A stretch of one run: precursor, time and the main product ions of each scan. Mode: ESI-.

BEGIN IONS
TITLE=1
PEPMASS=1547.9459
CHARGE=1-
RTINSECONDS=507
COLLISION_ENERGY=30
82.5720 16
91.4380 17
99.1447 20
117.1181 17
119.8391 18
236.1292 21
246.8920 20
304.2354 100
344.9456 22
381.3141 26
436.9916 26
711.4747 27
737.7419 20
878.7502 22
919.1019 18
1126.7385 20
END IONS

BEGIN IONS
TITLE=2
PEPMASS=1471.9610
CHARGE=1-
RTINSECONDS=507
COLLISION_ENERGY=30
78.9577 8
152.9948 20
279.2329 100
281.2485 24
415.2263 10
853.4424 6
855.4561 5
1471.9534 13
END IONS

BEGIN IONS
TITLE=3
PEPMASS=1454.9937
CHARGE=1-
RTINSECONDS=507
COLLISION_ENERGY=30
78.9578 77
96.9679 17
97.1171 15
152.9949 31
227.8824 17
279.2337 100
280.2363 90
281.2408 34
304.2452 92
443.2837 16
810.0304 19
END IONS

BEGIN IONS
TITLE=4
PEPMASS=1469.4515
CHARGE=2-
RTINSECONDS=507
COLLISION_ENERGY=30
90.1504 10
100.0210 9
152.9950 12
279.2316 100
281.2480 38
304.2357 46
504.6702 10
711.5388 12
1102.8428 12
END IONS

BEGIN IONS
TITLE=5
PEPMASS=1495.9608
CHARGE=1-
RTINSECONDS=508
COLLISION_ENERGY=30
83.9458 25
145.1377 22
190.7703 27
279.2332 44
287.9382 28
300.9528 25
304.2388 100
1489.0537 28
END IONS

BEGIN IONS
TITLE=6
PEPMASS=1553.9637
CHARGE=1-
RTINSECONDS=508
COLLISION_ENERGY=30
74.2959 22
137.9586 18
158.9387 18
159.0029 19
279.2311 61
304.2514 100
536.8954 19
582.8257 20
END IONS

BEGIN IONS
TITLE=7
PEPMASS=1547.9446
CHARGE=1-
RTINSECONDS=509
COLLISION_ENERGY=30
72.7540 20
76.5269 18
84.8489 21
108.8467 20
281.5280 18
288.9209 72
304.2591 100
344.9471 43
435.3452 21
436.9923 36
498.9943 19
713.2728 22
END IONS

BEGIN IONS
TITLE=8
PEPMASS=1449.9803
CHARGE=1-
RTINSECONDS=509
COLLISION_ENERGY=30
78.9577 26
96.9682 3
152.9948 35
279.2329 100
281.2487 21
415.2258 16
433.2361 6
695.4656 13
697.4819 14
1449.9799 9
END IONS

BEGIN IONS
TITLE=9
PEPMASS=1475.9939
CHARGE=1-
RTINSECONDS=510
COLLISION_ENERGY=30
78.9577 28
152.9948 36
279.2329 100
307.2644 18
415.2258 16
433.2365 7
695.4672 11
723.4988 12
1475.9937 7
END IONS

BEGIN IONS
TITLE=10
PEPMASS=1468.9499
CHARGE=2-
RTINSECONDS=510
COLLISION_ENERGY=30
149.9209 15
269.3363 14
279.2335 100
281.2483 34
304.2392 84
325.5765 16
712.4745 23
2051.2102 16
2828.1025 17
END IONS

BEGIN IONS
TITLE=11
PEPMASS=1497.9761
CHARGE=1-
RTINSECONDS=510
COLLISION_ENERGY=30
78.9577 14
98.8652 4
117.9828 4
142.0837 4
152.9949 22
209.0851 3
220.1854 4
249.0932 5
279.2328 100
304.2281 10
307.2639 19
881.4795 6
1257.4266 4
1440.4211 4
1497.9800 16
END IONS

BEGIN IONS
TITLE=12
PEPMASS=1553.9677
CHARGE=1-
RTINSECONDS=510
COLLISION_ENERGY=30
74.5727 16
74.7591 15
79.7364 16
90.1820 15
125.0814 15
279.2327 100
304.2587 73
347.4469 17
621.2943 18
1038.2881 22
1400.8696 18
END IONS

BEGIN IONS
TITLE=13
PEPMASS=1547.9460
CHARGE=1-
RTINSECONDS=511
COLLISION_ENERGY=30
120.3123 20
206.9480 25
288.9186 30
304.2544 100
344.9465 27
END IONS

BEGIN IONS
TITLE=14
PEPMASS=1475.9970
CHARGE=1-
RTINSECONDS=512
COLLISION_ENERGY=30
78.9577 30
96.9681 3
152.9948 37
279.2329 100
307.2643 19
415.2256 14
433.2366 5
695.4663 8
723.4978 8
1475.9952 6
END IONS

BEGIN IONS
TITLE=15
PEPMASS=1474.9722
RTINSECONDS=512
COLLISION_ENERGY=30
78.9576 16
152.9948 54
165.0362 9
217.1746 8
279.2344 100
280.2359 49
281.2476 20
282.2521 16
304.2300 20
601.1596 11
END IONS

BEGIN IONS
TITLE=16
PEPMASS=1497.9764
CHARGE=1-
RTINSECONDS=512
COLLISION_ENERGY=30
78.9576 10
152.9949 27
254.9440 3
279.2332 100
304.2246 3
304.2637 5
305.2499 6
307.2647 18
415.2257 8
713.3157 3
881.4642 3
1497.9722 8
END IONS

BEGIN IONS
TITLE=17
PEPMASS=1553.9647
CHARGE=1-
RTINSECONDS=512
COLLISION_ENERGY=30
83.1564 40
88.6415 30
143.4541 35
151.3624 36
193.7236 32
304.2294 100
522.4771 38
612.6542 35
END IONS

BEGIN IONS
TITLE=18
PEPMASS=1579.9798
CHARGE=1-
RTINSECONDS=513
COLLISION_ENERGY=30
78.0443 18
123.4379 19
191.5695 23
279.2331 39
304.2474 100
307.2588 22
428.1951 18
486.2728 22
558.0161 21
711.5234 31
END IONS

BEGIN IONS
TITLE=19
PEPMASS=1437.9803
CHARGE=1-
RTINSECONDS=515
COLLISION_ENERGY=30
78.9578 25
106.8707 16
126.0471 15
152.9953 32
279.2325 100
304.2413 98
583.1727 18
624.9626 16
713.3625 25
875.3348 16
883.9727 16
END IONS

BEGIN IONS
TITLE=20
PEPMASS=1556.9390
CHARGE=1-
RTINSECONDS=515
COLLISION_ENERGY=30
84.7266 26
114.0561 28
240.4897 30
251.8328 30
279.2332 45
304.2295 100
304.2706 60
353.6347 42
375.3564 33
560.9713 32
711.4489 34
1439.8004 33
END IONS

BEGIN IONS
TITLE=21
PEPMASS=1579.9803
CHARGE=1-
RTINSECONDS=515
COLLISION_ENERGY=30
135.9014 18
231.7113 14
279.2348 50
304.2133 17
304.2484 100
306.5522 15
351.7650 15
436.9079 15
469.7319 17
713.5830 29
1061.7156 17
END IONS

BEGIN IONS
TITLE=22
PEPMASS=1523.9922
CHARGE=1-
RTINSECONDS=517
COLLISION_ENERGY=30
73.2155 15
93.5982 16
152.9946 28
161.3229 17
279.2331 100
304.2459 92
560.0217 17
636.3564 20
1110.1003 23
END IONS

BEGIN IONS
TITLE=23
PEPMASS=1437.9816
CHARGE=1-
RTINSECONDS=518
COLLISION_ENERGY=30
78.9579 13
152.9952 27
160.8033 12
222.1124 12
256.1969 12
279.2345 100
281.2477 24
304.2278 29
711.4692 18
974.4061 15
END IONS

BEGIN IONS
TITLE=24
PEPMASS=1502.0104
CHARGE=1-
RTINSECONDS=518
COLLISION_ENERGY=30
78.9576 37
96.7332 3
131.1481 3
152.9947 40
279.2328 100
281.2484 4
304.2556 14
305.2484 23
307.2655 17
415.2267 14
712.8778 5
721.4804 4
723.4993 4
952.0250 3
1502.0077 6
END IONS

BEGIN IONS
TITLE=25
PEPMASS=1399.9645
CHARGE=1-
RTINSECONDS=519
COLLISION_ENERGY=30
78.9579 48
96.1157 11
152.9947 97
227.2008 16
242.1494 13
253.2164 100
279.2334 25
281.2478 62
304.2248 15
304.2610 48
529.7602 13
653.2694 13
671.4714 21
711.3873 18
1399.9657 16
END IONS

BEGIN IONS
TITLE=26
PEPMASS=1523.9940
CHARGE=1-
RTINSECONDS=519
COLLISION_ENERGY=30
78.9580 15
152.9948 44
153.1259 10
165.7368 9
202.3062 10
256.8588 11
279.2322 100
280.2379 13
297.3692 10
304.2287 25
304.2685 19
573.3303 9
1034.3507 10
END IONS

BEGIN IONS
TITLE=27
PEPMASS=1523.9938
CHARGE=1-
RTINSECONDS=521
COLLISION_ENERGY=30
78.9578 7
118.7629 4
152.9956 28
206.4426 5
279.2328 100
281.2494 6
304.2317 17
333.2822 5
415.2258 7
511.0703 5
542.6476 5
713.0977 5
1407.1383 6
1523.9871 8
END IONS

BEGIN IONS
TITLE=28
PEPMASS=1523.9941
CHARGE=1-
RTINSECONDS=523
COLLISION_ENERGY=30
72.6144 8
101.0576 10
110.3108 8
152.9949 32
153.0643 8
163.8136 8
176.9555 8
238.0467 9
279.2332 100
281.2497 12
304.2422 50
333.2782 8
433.8854 11
509.0239 10
712.9473 11
1469.3392 10
1469.7715 9
1471.9764 10
END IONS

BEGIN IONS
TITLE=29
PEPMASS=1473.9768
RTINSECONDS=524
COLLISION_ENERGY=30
78.9581 10
152.9952 28
279.2332 100
281.2487 69
304.2368 33
415.2258 9
713.1344 7
768.0939 6
855.4714 10
1257.4109 6
1398.3860 7
1473.9750 10
END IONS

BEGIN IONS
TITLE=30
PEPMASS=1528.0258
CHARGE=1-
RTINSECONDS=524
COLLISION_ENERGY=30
71.1196 14
78.9580 25
80.6875 14
99.2407 14
112.6427 17
143.8309 14
148.1003 15
152.9951 33
279.2311 100
304.2495 68
638.9536 14
711.5426 27
END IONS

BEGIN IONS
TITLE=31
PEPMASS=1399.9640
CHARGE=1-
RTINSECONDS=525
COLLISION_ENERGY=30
78.9578 82
126.9037 10
152.9950 81
177.7935 12
227.2010 14
253.2162 51
255.2328 65
279.2333 83
281.2468 100
304.2363 51
336.2588 10
577.3896 10
671.4625 14
713.3381 14
967.9258 13
1399.9482 18
END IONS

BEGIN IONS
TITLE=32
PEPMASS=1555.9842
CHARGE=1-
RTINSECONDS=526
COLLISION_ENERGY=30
81.6406 38
90.2498 42
94.5116 47
139.3257 39
247.5740 41
281.2492 59
304.2263 59
304.2603 100
372.1480 43
510.6663 45
711.4838 57
937.0234 48
END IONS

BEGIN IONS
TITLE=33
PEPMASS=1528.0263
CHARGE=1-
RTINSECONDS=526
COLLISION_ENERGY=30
75.1911 16
78.9576 23
80.4636 18
81.7064 16
113.1950 15
135.3449 16
146.8405 17
152.9953 28
162.7137 16
279.2333 100
304.2235 37
304.2643 48
689.5178 18
713.3370 70
1047.5723 22
END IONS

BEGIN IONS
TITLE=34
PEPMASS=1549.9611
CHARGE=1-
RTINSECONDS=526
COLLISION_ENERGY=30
126.1507 18
146.4356 17
202.1193 18
217.3667 19
221.6329 18
233.3196 21
279.2334 35
304.2554 100
310.3254 20
344.9437 17
427.4467 17
436.9943 20
447.9980 17
713.2438 28
END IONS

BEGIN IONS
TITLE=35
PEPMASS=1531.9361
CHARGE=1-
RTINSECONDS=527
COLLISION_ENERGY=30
72.4033 24
73.3779 21
75.4721 19
105.8749 23
141.2326 26
232.2765 22
279.2335 30
286.7010 30
304.2600 100
399.0161 29
1356.2026 25
END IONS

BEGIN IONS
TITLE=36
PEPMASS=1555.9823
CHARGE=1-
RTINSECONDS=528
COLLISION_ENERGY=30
72.9752 18
103.7251 23
105.2950 18
236.8835 20
249.2097 20
269.3169 23
279.2336 35
281.2487 24
304.2615 100
537.0734 23
712.8077 32
814.8834 24
953.7711 21
1076.6472 21
1474.9213 24
END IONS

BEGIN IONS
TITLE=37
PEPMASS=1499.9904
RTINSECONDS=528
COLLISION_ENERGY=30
80.9588 5
152.9945 24
279.2332 100
281.2477 22
304.2322 12
305.7663 5
307.2639 24
317.1037 5
317.6855 5
415.2258 11
1181.9532 6
1499.9731 19
END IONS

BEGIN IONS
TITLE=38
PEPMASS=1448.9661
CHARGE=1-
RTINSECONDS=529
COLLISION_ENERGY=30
88.0700 20
152.9947 34
183.1500 22
279.2339 85
281.2482 22
304.2467 100
632.6379 19
666.8179 19
711.5055 23
850.2114 24
967.3220 32
1448.9673 40
END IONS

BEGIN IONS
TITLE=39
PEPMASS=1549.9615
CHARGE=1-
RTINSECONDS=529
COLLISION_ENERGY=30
74.2824 19
106.9042 20
176.1195 20
217.1304 19
270.4503 21
275.3104 22
304.2430 100
322.5125 20
344.9477 34
711.4934 31
906.6677 29
1045.1561 25
END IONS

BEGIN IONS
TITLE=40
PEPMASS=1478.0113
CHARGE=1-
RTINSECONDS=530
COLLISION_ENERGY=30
78.9577 35
96.9684 3
152.9949 47
279.2330 100
281.2488 27
307.2644 22
415.2263 22
417.2408 4
433.2370 8
697.4827 17
723.4997 16
1478.0203 13
END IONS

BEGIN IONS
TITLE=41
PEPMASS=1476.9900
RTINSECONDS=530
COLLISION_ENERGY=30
78.9580 15
113.1277 10
136.0440 10
152.9951 47
246.7523 12
279.2327 100
280.2371 46
281.2478 23
282.2516 24
304.2256 19
304.2648 28
476.2871 12
713.3478 11
859.4108 12
977.6658 12
1038.1130 12
END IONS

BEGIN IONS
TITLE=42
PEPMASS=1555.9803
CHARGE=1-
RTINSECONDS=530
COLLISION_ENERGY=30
72.7474 26
73.0009 22
89.4634 19
90.0530 21
99.1642 20
260.5346 21
265.3650 20
275.7021 19
279.2323 39
281.2490 46
304.2394 100
513.3006 20
707.7328 22
1008.3492 23
1137.6876 26
END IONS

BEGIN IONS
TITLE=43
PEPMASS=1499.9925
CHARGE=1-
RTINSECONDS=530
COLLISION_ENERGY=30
78.9578 12
152.9949 34
254.9454 5
279.2329 100
281.2490 29
304.2509 11
307.2646 22
415.2249 10
855.4620 8
1499.9902 9
END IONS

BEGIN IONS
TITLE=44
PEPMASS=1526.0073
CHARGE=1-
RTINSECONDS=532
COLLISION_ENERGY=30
116.6500 16
178.2468 18
279.2321 95
304.2417 100
307.2645 64
335.7086 18
359.7547 16
713.6886 36
913.7430 19
1255.9430 20
1359.2959 28
1389.3259 22
END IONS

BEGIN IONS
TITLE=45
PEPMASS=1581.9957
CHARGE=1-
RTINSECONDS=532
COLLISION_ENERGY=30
74.8753 44
77.8316 36
99.0372 41
178.2224 46
246.5576 35
279.2330 81
304.2613 100
447.0605 43
711.6104 44
1413.4478 46
END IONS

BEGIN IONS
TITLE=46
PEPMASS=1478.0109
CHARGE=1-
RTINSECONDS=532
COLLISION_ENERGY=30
78.9578 34
96.9682 4
152.9948 44
279.2329 100
281.2485 27
305.2482 4
307.2643 15
309.2812 6
415.2255 14
433.2358 4
697.4818 6
723.4971 6
725.5116 4
1478.0222 7
END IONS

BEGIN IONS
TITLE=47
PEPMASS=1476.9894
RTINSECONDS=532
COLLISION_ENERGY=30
152.9948 66
251.1164 18
279.2331 95
280.2383 33
281.2499 20
304.2419 100
347.7902 19
521.8203 25
628.6199 20
711.4487 27
1476.9702 22
END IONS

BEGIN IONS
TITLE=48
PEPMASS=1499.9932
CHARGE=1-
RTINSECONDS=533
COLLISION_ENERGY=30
78.9577 11
152.9948 31
279.2331 100
281.2488 33
304.2564 11
305.2486 5
307.2639 16
309.2798 9
415.2269 14
712.6569 5
END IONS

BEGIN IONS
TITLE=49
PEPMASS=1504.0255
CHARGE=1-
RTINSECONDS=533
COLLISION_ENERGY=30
78.9577 40
152.9947 46
279.2329 100
281.2464 3
304.2325 7
305.2488 4
307.2650 44
415.2250 20
433.2364 5
723.4952 29
815.6974 3
1504.0298 5
END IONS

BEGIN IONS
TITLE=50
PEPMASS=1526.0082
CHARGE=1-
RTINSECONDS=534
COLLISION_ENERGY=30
72.8021 11
76.6191 12
97.8863 13
152.9949 20
279.2326 100
291.5309 13
304.2654 34
307.2639 24
END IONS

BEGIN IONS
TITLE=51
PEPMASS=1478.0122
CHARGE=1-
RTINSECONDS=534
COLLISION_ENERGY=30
78.9578 39
96.9687 4
152.9949 49
279.2329 100
281.2485 39
305.2483 9
307.2643 16
309.2806 8
415.2253 14
417.2425 4
433.2338 5
695.4693 5
697.4843 9
723.4995 8
725.5194 4
1478.0040 11
END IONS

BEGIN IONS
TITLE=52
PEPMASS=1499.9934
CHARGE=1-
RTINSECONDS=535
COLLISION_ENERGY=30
78.9578 8
81.8724 4
152.9950 32
279.2331 100
281.2491 41
304.2343 21
305.2505 9
307.2659 6
309.2828 6
605.3149 5
711.4724 7
715.6963 5
1499.9926 30
END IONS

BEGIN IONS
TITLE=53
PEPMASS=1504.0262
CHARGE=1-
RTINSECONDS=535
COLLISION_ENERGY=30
78.9579 44
95.8252 6
96.3967 7
111.1629 6
152.9947 37
160.4977 7
184.4891 6
258.3990 6
279.2335 100
281.2477 8
304.2576 31
305.2498 7
307.2647 48
370.9713 6
415.2259 10
712.7230 10
723.4976 14
781.8834 7
END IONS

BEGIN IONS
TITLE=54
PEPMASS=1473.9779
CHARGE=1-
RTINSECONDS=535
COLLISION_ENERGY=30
103.0304 8
152.9954 17
256.0208 7
279.2329 100
281.2485 48
304.2273 18
304.2668 15
571.7014 10
711.4454 11
807.6760 9
855.4610 8
1473.9722 16
END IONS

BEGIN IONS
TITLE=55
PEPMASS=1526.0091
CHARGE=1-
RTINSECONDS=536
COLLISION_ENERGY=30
80.4604 21
85.2010 18
107.6612 23
113.2985 19
152.9945 24
184.7635 25
185.0452 20
189.1838 20
279.2324 100
281.2478 23
304.2370 89
307.2633 32
319.9822 20
1075.0922 22
1096.3358 20
1140.3375 23
END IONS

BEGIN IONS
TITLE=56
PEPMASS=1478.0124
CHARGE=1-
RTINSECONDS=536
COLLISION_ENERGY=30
78.9577 45
96.9685 3
152.9948 62
279.2330 100
281.2483 56
304.2627 8
305.2474 19
307.2652 13
415.2256 14
417.2435 5
433.2373 4
697.4830 10
712.6144 4
723.4954 10
1477.9965 10
END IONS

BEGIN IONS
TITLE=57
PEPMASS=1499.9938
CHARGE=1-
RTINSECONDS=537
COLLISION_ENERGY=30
152.9951 22
266.7994 15
279.2322 100
281.2492 53
304.2198 20
304.2625 49
305.2530 16
711.5093 20
761.1582 12
1499.9735 21
END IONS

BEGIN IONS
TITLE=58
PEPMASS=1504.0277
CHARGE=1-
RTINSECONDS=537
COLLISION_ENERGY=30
78.4429 4
78.9579 40
96.9679 4
103.6347 4
136.6250 4
152.9947 51
266.3104 5
268.9573 4
279.2336 100
281.2492 27
304.2317 18
305.2493 18
307.2654 27
333.2811 6
415.2271 9
723.4946 5
END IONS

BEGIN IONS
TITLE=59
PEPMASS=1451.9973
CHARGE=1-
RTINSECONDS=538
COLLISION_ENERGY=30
78.9576 54
111.8950 5
152.9946 62
166.9859 6
278.2274 6
279.2329 100
281.2491 61
304.2600 26
411.8588 6
415.2290 11
417.2400 8
697.4824 24
712.6347 7
END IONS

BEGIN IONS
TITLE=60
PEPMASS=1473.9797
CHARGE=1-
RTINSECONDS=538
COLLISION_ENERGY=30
152.9955 26
279.2334 99
281.2503 74
297.8642 17
304.2468 100
696.0727 19
711.5187 29
END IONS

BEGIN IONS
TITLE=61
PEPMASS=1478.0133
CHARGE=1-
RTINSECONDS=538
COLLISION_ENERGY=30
78.9578 49
95.9454 4
152.9950 68
253.2180 6
279.2328 100
281.2484 57
304.2319 23
304.2740 9
305.2487 18
307.2647 20
405.8409 5
415.2244 10
433.2337 7
558.9954 5
697.4802 7
723.4960 5
935.3580 6
END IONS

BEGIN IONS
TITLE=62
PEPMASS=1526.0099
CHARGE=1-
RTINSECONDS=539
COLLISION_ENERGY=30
70.0916 17
76.5954 20
94.5100 21
151.7181 20
279.2337 100
304.2239 45
304.2635 34
368.2761 25
553.1382 22
1030.7809 22
1103.5658 23
END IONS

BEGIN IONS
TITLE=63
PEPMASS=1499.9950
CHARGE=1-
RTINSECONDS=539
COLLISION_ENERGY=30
152.9957 33
169.9183 23
262.2237 26
279.2330 100
281.2482 39
304.2276 64
304.2675 55
307.2645 40
309.0027 23
322.3201 25
494.9378 26
624.2465 28
703.7856 26
END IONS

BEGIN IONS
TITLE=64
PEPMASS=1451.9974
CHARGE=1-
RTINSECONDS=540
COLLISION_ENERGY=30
78.9577 54
104.1077 11
152.9944 84
202.0413 16
279.2336 100
281.2487 98
304.2346 57
369.9039 13
398.2821 12
697.4880 47
712.5030 21
802.1630 13
1025.1891 15
END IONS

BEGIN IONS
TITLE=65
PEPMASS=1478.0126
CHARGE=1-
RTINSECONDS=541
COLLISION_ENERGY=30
78.9576 60
152.9949 75
253.2194 10
279.2341 100
281.2492 86
304.2293 22
341.4010 9
413.6950 10
415.2279 14
417.2417 17
712.1227 15
712.2882 9
END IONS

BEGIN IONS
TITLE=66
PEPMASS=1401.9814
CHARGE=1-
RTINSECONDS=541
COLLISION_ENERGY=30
75.8748 12
78.9578 47
80.0647 12
102.8712 13
152.9950 63
253.2180 59
255.2328 60
281.2190 15
281.2480 100
304.2604 57
333.8860 14
527.7330 16
830.7855 14
1174.6547 17
1401.9631 23
END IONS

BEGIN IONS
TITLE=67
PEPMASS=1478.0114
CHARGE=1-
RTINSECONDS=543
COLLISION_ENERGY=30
78.9580 44
152.9944 70
279.2333 56
281.2480 100
304.2377 52
672.4219 10
712.5287 13
720.9076 10
END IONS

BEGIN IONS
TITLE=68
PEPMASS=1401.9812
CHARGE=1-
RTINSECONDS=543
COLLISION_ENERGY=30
78.9576 50
96.9685 8
152.9948 81
227.2014 9
253.2173 37
255.2331 100
279.2322 28
281.2485 86
304.2376 29
304.2735 8
378.2640 6
391.2264 10
422.4039 8
671.4684 13
712.3467 10
850.8960 7
950.5487 7
1401.9779 16
END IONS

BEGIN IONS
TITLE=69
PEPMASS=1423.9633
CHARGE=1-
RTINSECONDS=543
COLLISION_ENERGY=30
152.9949 26
255.2339 100
281.2495 92
304.2268 50
816.5410 26
818.7790 27
END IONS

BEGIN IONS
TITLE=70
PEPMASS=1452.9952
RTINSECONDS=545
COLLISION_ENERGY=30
78.9576 36
152.9947 86
279.2330 79
281.2484 89
304.2579 100
560.6624 25
END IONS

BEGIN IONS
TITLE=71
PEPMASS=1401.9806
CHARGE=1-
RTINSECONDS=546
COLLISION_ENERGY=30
78.9577 44
152.9949 65
221.9213 5
248.8519 6
253.2175 27
255.2333 100
279.2341 33
281.2499 57
304.2391 24
381.8619 6
391.2267 11
602.1964 7
630.7190 7
671.4653 11
673.4868 12
711.5428 8
1401.9717 9
END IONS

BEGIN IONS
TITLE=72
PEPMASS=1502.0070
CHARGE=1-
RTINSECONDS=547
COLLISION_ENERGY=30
130.5432 18
152.9951 28
156.1013 18
170.2967 18
180.2544 18
195.3081 17
248.0071 17
279.2330 69
281.2480 93
289.7327 20
304.2384 100
364.3170 18
712.9091 20
1411.7140 19
END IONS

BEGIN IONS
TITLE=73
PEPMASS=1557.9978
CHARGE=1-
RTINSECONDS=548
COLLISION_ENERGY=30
95.4154 21
127.0563 24
304.2324 100
339.8615 24
359.6446 26
465.5881 25
478.7562 28
END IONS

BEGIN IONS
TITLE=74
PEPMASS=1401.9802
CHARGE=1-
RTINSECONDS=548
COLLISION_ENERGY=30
78.9574 23
120.9514 15
152.9955 52
194.0503 12
194.0710 13
219.1618 13
255.2327 100
281.2498 56
304.2556 65
317.7887 12
END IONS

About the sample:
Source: Homo sapiens
Acquired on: Thermo Q Exactive HF hybrid Orbitrap
Time: 12 days
Method: reversed phase C18, negative mode
Treatment: fatty acid supplementation
Genotype: HADHA mutant
Material: iPSC-derived cardiomyocytes
Mass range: highmz
Dataset: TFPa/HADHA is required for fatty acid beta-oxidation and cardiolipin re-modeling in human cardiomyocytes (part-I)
